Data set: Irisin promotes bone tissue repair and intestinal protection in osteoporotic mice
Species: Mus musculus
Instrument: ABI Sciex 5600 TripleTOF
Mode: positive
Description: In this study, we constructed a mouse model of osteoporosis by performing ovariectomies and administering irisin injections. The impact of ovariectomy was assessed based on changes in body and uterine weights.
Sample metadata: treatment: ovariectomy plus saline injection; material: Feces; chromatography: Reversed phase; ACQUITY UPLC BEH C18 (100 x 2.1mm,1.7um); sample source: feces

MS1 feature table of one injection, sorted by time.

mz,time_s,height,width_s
284.0646,50,3.9e6,5
331.1501,50,3.5e6,7
287.1605,50,3.5e6,4
266.0542,50,3.3e6,3
185.0923,50,3.3e6,4
169.0976,50,2.7e6,7
247.0789,50,2.4e6,4
83.0497,50,2.3e6,5
289.1506,50,2.2e6,5
298.1763,50,2.2e6,5
513.1220,50,2.1e6,5
238.1553,50,1.9e6,4
115.0869,50,1.8e6,14
208.1182,50,1.8e6,3
317.1711,50,1.7e6,3
361.1609,50,1.5e6,11
374.1927,50,1.4e6,11
263.1242,50,1.4e6,13
328.1871,50,1.3e6,3
405.1868,50,1.2e6,3
249.1085,50,1.1e6,20
191.1029,50,1.0e6,3
146.0925,50,8.8e6,3
159.1129,50,8.8e6,3
213.1236,50,7.3e6,6
212.1031,50,7.1e6,3
285.1448,50,6.6e6,3
302.1213,50,6.5e6,4
215.1030,50,5.2e6,3
167.0928,50,5.2e6,5
243.1343,50,5.2e6,7
157.0972,50,5.0e6,5
150.0774,50,4.9e6,3
271.1291,50,4.8e6,3
229.1185,50,4.6e6,7
131.1180,50,4.5e6,3
266.1238,50,4.4e6,12
199.1079,50,4.3e6,5
224.1132,50,4.3e6,15
286.1400,50,3.9e6,3
227.0795,50,3.8e6,3
203.1028,50,3.5e6,5
277.1397,50,3.4e6,4
134.1176,50,3.4e6,5
241.1187,50,3.2e6,4
143.0816,50,2.9e6,5
315.1551,50,2.8e6,3
257.1498,50,2.8e6,5
278.1238,50,2.7e6,13
184.0718,50,2.4e6,19
339.1765,50,2.3e6,3
81.0453,50,2.2e6,3
293.1708,50,2.1e6,11
310.1496,50,2.1e6,3
301.1400,50,2.0e6,6
269.1248,50,1.9e6,4
242.1137,50,1.9e6,9
231.1343,50,1.8e6,3
140.0706,50,1.7e6,7
140.0817,50,1.7e6,6
243.1452,50,1.7e6,4
220.1182,50,1.7e6,9
258.1451,50,1.6e6,4
293.1345,50,1.5e6,13
296.1343,50,1.5e6,10
257.0538,50,1.4e6,3
307.1503,50,1.3e6,9
194.1026,50,1.1e6,12
255.0976,50,9.8e5,3
274.0691,51,1.0e7,7
84.0813,51,9.9e6,12
188.0919,51,9.5e6,3
218.1027,51,8.8e6,7
95.0608,51,8.6e6,4
245.1135,51,8.3e6,4
217.1187,51,7.2e6,4
203.1393,51,6.9e6,3
236.1131,51,6.7e6,7
302.0638,51,6.0e6,3
291.1551,51,6.0e6,3
146.1541,51,6.0e6,3
197.1286,51,5.9e6,3
227.1392,51,5.7e6,4
231.0978,51,5.5e6,3
264.1081,51,5.4e6,3
232.1183,51,5.1e6,3
220.0819,51,5.0e6,17
172.0969,51,4.5e6,5
144.1019,51,4.4e6,9
255.1342,51,4.4e6,3
227.1029,51,4.2e6,3
158.0925,51,4.0e6,4
228.0982,51,3.9e6,3
230.1138,51,3.9e6,5
275.1241,51,3.8e6,3
442.1921,51,3.8e6,3
233.1135,51,3.6e6,5
129.1024,51,3.6e6,7
344.1343,51,3.5e6,3
351.1766,51,3.3e6,3
